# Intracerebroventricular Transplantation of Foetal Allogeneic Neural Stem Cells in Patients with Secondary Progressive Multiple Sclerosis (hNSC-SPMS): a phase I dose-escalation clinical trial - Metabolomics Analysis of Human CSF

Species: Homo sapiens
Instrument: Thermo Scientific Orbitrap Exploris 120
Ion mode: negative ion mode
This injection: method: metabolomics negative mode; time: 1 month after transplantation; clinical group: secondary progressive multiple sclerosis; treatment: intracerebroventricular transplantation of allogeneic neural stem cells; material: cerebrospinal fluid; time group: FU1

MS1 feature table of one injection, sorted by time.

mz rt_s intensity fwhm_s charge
595.1018 158 4.6e5 2 1
752.1059 158 3.6e5 1 -
553.1090 158 3.2e5 2 1
377.0037 158 2.1e5 2 -
467.1235 158 2.0e5 1 -
451.0226 158 1.2e5 2 -
138.8602 158 1.1e5 4 -
509.0642 158 9.6e4 1 -
582.1046 158 9.1e4 2 -
535.0985 158 9.0e4 2 -
826.1436 158 8.7e4 2 -
545.0623 158 8.4e4 2 -
418.3257 158 7.9e4 5 -
673.0795 158 7.7e4 2 -
613.0758 158 3.6e5 2 1
327.2331 158 2.0e5 1 -
583.1015 158 7.0e4 2 -
671.2676 158 4.2e5 1 1
649.0527 158 2.7e5 2 1
753.2265 158 1.9e5 2 -
93.0206 158 1.8e5 2 -
698.2864 158 1.6e5 1 -
709.0560 158 1.1e5 4 -
391.3149 159 8.8e5 9 -
537.1141 159 1.6e5 1 -
372.2940 159 1.3e5 7 -
391.3060 159 1.0e6 10 1
65.0145 159 5.8e5 5 -
569.4972 159 3.1e5 1 1
424.0737 159 1.4e5 4 -
674.1283 159 7.5e5 1 1
298.0464 159 6.6e5 1 -
315.0578 159 5.6e5 1 -
299.0440 159 4.8e5 2 -
368.2654 159 2.6e5 7 -
349.0552 159 1.7e5 8 -
611.1326 159 1.1e5 1 -
316.0572 159 1.1e5 1 -
535.4126 159 9.4e4 4 -
321.0627 159 7.0e4 1 -
647.4744 159 7.0e4 1 -
597.0812 159 2.3e5 2 -
598.0812 159 1.5e5 3 -
377.2902 159 1.1e5 6 -
579.0701 159 8.9e4 3 -
669.2987 159 8.8e4 4 -
387.2751 159 8.3e4 3 -
161.0218 159 6.4e4 2 -
160.9375 159 6.4e4 3 -
725.0871 160 1.2e6 1 1
537.1321 160 8.5e5 1 1
752.1059 160 2.5e5 1 -
375.2753 160 5.5e5 1 1
513.0877 160 5.2e5 1 1
730.0842 160 1.0e5 3 -
540.1067 160 1.0e5 1 -
509.0103 160 8.2e4 3 -
110.9758 160 6.5e4 7 -
477.1109 160 2.6e5 1 -
463.3277 160 2.2e5 1 -
351.2306 160 1.8e5 1 -
392.3174 160 1.2e5 5 -
669.1199 160 9.3e4 2 -
447.0817 160 8.6e4 1 -
657.0479 160 6.8e4 3 -
753.1046 161 2.3e5 2 1
285.0830 161 1.2e5 2 -
277.0513 161 1.2e5 4 -
179.0562 161 9.9e4 5 -
612.3859 161 7.7e4 4 -
375.1139 161 4.6e5 2 -
119.9470 161 3.5e5 1 -
275.0544 161 3.1e5 2 -
165.0194 161 1.6e5 2 -
93.0205 161 1.5e5 3 -
750.0771 161 1.4e5 2 -
112.9993 161 1.4e5 2 -
284.2676 161 9.3e4 5 -
391.2889 161 8.8e4 5 -
283.0671 161 7.5e4 2 -
821.1166 161 1.3e6 3 1
731.0666 161 1.2e6 2 1
374.1168 161 1.2e6 2 1
227.2017 161 1.0e6 2 1
89.0244 161 9.0e5 2 -
857.0929 161 8.9e5 3 1
659.0270 161 7.5e5 1 1
349.0727 161 6.7e5 2 1
281.0702 161 6.3e5 2 -
221.1214 161 6.0e5 11 1
521.1372 161 5.9e5 1 1
126.9050 161 5.2e5 15 -
315.0930 161 5.2e5 2 -
593.1769 161 5.0e5 1 1
358.1035 161 4.7e5 2 -
143.9914 161 4.4e5 1 -
88.0040 161 4.1e5 5 -
785.0537 161 3.8e5 2 1
149.0608 161 3.5e5 1 -
103.0401 161 3.2e5 1 -
317.0368 161 3.2e5 1 -
94.9807 161 3.0e5 2 -
146.9659 161 2.8e5 1 -
129.0557 161 2.8e5 2 -
348.0749 161 2.8e5 2 -
130.9573 161 2.7e5 1 -
128.0353 161 2.6e5 1 -
359.1013 161 2.5e5 2 -
167.0201 161 2.3e5 2 -
99.9258 161 2.2e5 2 -
101.0244 161 2.1e5 2 -
121.0295 161 2.0e5 2 -
172.9579 161 2.0e5 1 -
449.0977 161 1.9e5 1 -
428.3382 161 1.9e5 2 -
121.9440 161 1.9e5 1 -
467.1236 161 1.8e5 2 -
240.0772 161 1.8e5 1 -
161.9136 161 1.7e5 2 -
136.9912 161 1.6e5 1 -
171.1027 161 1.5e5 2 -
433.3170 161 1.5e5 1 -
300.0803 161 1.5e5 2 -
749.0768 161 1.5e5 2 -
157.1234 161 1.5e5 3 -
884.1120 161 1.4e5 2 -
354.1047 161 1.4e5 1 -
156.9986 161 1.3e5 1 -
282.0698 161 1.3e5 1 -
377.0580 161 1.3e5 1 -
277.1844 161 1.2e5 9 -
114.0197 161 1.2e5 2 -
132.9544 161 1.2e5 1 -
298.1563 161 1.2e5 2 -
156.9909 161 1.1e5 2 -
825.1421 161 1.1e5 2 -
817.1784 161 1.1e5 6 -
656.0684 161 9.9e4 3 -
179.0350 161 9.8e4 4 -
809.0434 161 9.8e4 5 -
116.0353 161 9.5e4 2 -
143.0713 161 9.1e4 2 -
79.0176 161 7.3e4 2 -
653.4588 161 6.4e4 3 -
465.3073 161 2.6e5 2 -
815.1786 161 2.1e5 5 -
241.2173 161 1.9e5 2 -
549.2898 161 1.3e5 5 -
187.0975 161 1.3e5 2 -
534.3543 161 1.2e5 5 -
156.9123 161 1.2e5 2 -
323.1895 161 1.1e5 1 -
112.0153 161 1.0e5 1 -
551.3624 161 1.0e5 3 -
391.0730 161 7.9e4 2 -
509.2611 161 7.8e4 7 -
835.1879 162 7.1e5 5 1
431.0872 162 6.2e5 1 -
248.0799 162 4.0e5 6 2
408.2688 162 8.1e4 6 -
199.0070 162 8.0e4 3 -
474.3878 162 7.3e4 3 -
833.1895 162 1.1e6 6 -
463.0590 162 3.5e5 1 -
431.0327 162 2.8e5 3 1
524.1118 162 2.7e5 1 -
951.1244 162 2.4e5 5 -
587.1066 162 2.2e5 2 -
885.1125 162 1.4e5 2 -
648.1105 162 7.1e4 2 -
300.0257 162 1.0e6 1 1
896.1838 162 9.8e5 5 -
372.0647 162 8.8e5 1 -
149.0095 162 7.9e5 2 -
301.0233 162 7.0e5 1 -
373.0627 162 6.9e5 1 -
389.0764 162 5.0e5 2 -
521.1002 162 2.3e5 5 -
655.0685 162 1.5e5 5 -
954.1232 162 1.2e5 7 -
66.0098 162 1.2e5 11 -
74.9904 162 9.9e4 7 -
168.9894 162 9.5e4 5 -
596.1020 162 8.4e4 1 -
584.0789 162 7.9e4 2 -
789.0349 163 4.0e5 2 1
649.0888 163 1.1e5 1 -
650.0896 163 9.5e4 1 -
717.1052 163 6.2e5 1 1
523.0793 163 2.8e5 2 1
581.0495 163 1.4e5 1 -
653.0887 163 1.0e5 2 -
669.2988 163 7.9e4 2 -
834.1901 163 8.7e5 6 -
129.0194 163 6.4e4 4 -
389.2928 164 5.0e5 4 -
89.0244 164 3.1e5 2 -
953.1237 164 1.7e5 7 -
146.0347 164 8.5e4 4 -
178.0668 164 6.7e4 2 -
897.1836 164 8.3e5 4 1
331.1588 164 1.1e5 1 -
635.4746 164 5.4e5 2 1
701.5942 164 4.7e5 2 1
351.2307 164 2.6e5 1 -
439.2833 164 2.2e5 2 -
685.1153 164 2.1e5 2 1
952.1252 164 1.7e5 5 -
817.1569 164 1.5e5 4 -
779.5716 164 1.2e5 1 -
719.1492 164 1.1e5 4 -
138.8602 164 9.4e4 5 -
168.0373 164 6.3e4 3 -
557.4971 164 1.0e6 1 1
309.2048 164 5.9e5 2 1
463.3277 164 4.8e5 1 1
785.0538 164 2.8e5 2 1
241.0391 164 2.7e5 3 -
125.9003 164 2.4e5 4 -
323.1894 164 2.2e5 1 -
285.1604 164 1.4e5 1 -
303.2329 164 1.1e5 1 -
838.1863 164 8.5e4 4 -
201.9061 164 7.8e4 3 -
649.1254 164 7.1e4 3 -
93.0013 164 6.7e4 4 -
65.0145 165 5.3e5 2 -
882.0835 165 2.1e5 3 -
609.1537 165 1.8e5 5 1
135.8948 165 1.2e5 4 -
357.0683 165 1.0e5 1 -
225.0620 165 6.3e5 4 -
645.1305 165 4.0e5 5 1
412.3433 165 2.6e5 2 -
727.0847 165 1.8e5 1 -
672.1490 165 1.4e5 5 1
388.2988 165 1.2e5 1 -
169.8338 165 1.1e5 4 -
282.9951 165 9.9e4 2 -
365.1640 165 8.2e4 2 -
190.8847 165 7.6e4 4 -
133.9917 165 6.6e4 2 -
612.3865 165 6.4e4 2 -
571.1116 165 6.2e4 4 -
141.0169 165 1.4e6 3 -
372.0648 165 1.2e6 2 1
519.1036 165 1.1e6 6 1
373.0627 165 8.5e5 2 1
300.0256 165 5.9e5 2 1
243.0533 165 2.6e5 4 -
725.0874 165 2.3e5 2 -
797.1261 165 2.0e5 2 1
726.0877 165 1.8e5 1 -
657.1021 165 1.5e5 2 -
884.0814 165 1.0e5 3 1
522.1006 165 9.2e4 2 -
918.0594 165 8.6e4 2 -
160.9375 165 7.6e4 1 -
721.1467 165 7.5e4 4 -
161.0218 165 7.4e4 2 -
929.1327 165 6.9e4 4 1
669.1747 165 6.8e4 3 -
163.0401 165 6.6e4 2 -
727.1077 165 6.4e4 3 -
298.0464 165 6.7e5 4 1
599.0604 165 3.6e5 2 1
881.0831 165 2.6e5 2 -
74.9908 165 2.1e5 4 -
321.0628 165 1.9e5 3 -
317.0724 165 1.6e5 4 -
150.0092 165 1.6e5 5 -
601.0758 165 1.4e5 1 -
919.0581 165 1.1e5 2 -
247.0439 165 9.6e4 4 -
155.8741 165 9.5e4 1 -
194.9059 165 9.4e4 5 -
917.0596 165 8.9e4 3 -
894.2057 166 1.3e6 4 1
89.0244 166 3.6e5 2 -
660.0766 166 3.6e5 1 -
891.2316 166 3.1e5 4 1
315.0580 166 2.9e5 5 -
92.0216 166 2.4e5 4 -
167.0201 166 1.8e5 1 -
613.0755 166 1.7e5 2 1
662.0745 166 1.6e5 1 -
173.0252 166 1.3e5 5 -
151.0065 166 1.3e5 5 -
818.1581 166 1.0e5 5 -
669.1205 166 7.3e4 2 -
365.2464 166 7.1e4 3 -
226.0617 166 6.5e4 3 -
567.0883 166 1.2e6 1 1
561.0529 166 6.5e5 1 1
877.2155 166 6.2e5 4 1
564.0885 166 2.3e5 1 -
387.0972 166 2.2e5 3 -
883.0821 166 2.2e5 4 -
390.2948 166 1.2e5 5 -
505.0516 166 9.5e4 3 -
340.2032 166 8.3e4 4 -
678.5521 166 8.1e4 4 -
279.1637 166 7.5e4 3 -
730.0867 166 6.2e4 1 -
435.0455 166 3.3e5 1 -
136.8917 166 2.9e5 6 -
657.0486 166 1.4e5 1 -
443.2592 166 7.4e4 3 -
595.1019 166 8.1e5 2 1
302.9850 166 7.4e5 1 -
451.0572 166 5.9e5 1 -
529.0671 166 4.1e5 1 -
445.0845 167 1.0e6 3 -
711.0538 167 2.1e5 1 -
134.8947 167 8.8e5 7 -
136.8632 167 4.1e5 9 -
833.1898 168 1.3e6 1 -
683.1726 168 1.2e6 1 1
575.1092 168 9.6e5 2 -
449.0437 168 9.6e5 2 -
78.9189 168 7.9e5 16 -
551.1481 168 6.7e5 2 1
550.1269 168 6.6e5 2 -
582.1179 168 5.7e5 2 -
449.0979 168 4.0e5 2 -
565.1640 168 3.3e5 2 -
603.1400 168 2.5e5 2 -
119.9470 168 2.2e5 2 -
835.1879 168 5.9e5 1 1
727.6099 168 5.2e5 2 -
120.0316 168 4.0e5 13 -
715.3403 168 1.2e6 2 1
661.4903 168 7.2e5 1 1
446.0842 168 4.3e5 1 -
551.1275 168 4.1e5 2 -
335.2205 168 5.3e5 2 -
311.1760 168 2.5e5 1 -
871.1845 169 6.7e5 3 1
879.2149 169 2.2e5 1 -
593.3733 169 5.4e5 1 1
732.0671 169 5.0e5 2 -
313.0958 169 3.0e5 2 -
333.1380 169 2.2e5 1 -
255.2329 169 1.3e6 2 1
659.5471 169 6.5e5 1 -
613.5413 169 4.4e5 1 1
617.4822 169 2.6e5 2 -
702.5975 169 2.6e5 1 -
821.1163 169 2.5e5 2 1
163.0401 169 2.3e5 1 -
227.2018 169 2.3e5 2 -
557.4788 169 2.2e5 1 -
340.2033 169 2.0e5 1 -
535.4026 169 1.7e5 1 -
597.0998 169 1.6e5 2 -
149.0608 169 1.5e5 2 -
551.3619 169 1.3e5 2 -
156.9446 169 9.9e4 2 -
283.2644 170 5.7e5 2 -
449.2579 170 4.1e5 1 -
473.3851 170 3.8e5 3 -
805.1047 170 3.5e5 3 1
68.9958 170 3.1e5 3 -
833.3487 170 2.4e5 1 -
588.3412 170 2.1e5 3 -
534.3541 170 2.0e5 1 -
653.4590 170 1.8e5 1 -
569.3285 170 1.3e5 2 -
639.1278 170 1.0e6 2 1
785.0536 170 7.2e5 2 1
731.0664 170 6.7e5 2 -
511.3584 170 6.6e5 4 -
80.9168 170 6.2e5 13 -
609.5102 170 5.4e5 1 -
677.5497 170 3.9e5 5 1
857.0931 170 3.9e5 2 1
536.3807 170 3.0e5 5 -
611.3835 170 2.7e5 2 -
923.3990 170 2.5e5 2 1
749.0772 170 2.4e5 2 -
115.0401 170 1.7e5 1 -
180.0337 170 1.6e5 3 -
160.0377 170 1.1e5 1 -
279.2329 170 9.5e5 2 -
613.0760 170 3.7e5 1 -
65.0145 170 3.5e5 3 -
633.0939 170 3.0e5 1 -
446.2416 170 1.1e5 2 -
367.2616 171 7.0e5 4 -
221.1215 171 3.8e5 2 -
595.1021 171 3.5e5 5 1
739.1027 171 3.0e5 1 -
423.0740 171 2.9e5 2 -
583.5133 171 1.5e5 1 -
615.0740 171 1.4e5 2 -
798.1265 171 1.2e5 1 -
897.1537 171 1.1e5 2 -
126.9646 171 7.7e5 21 -
537.0777 171 3.1e5 2 -
663.1044 171 2.5e5 2 -
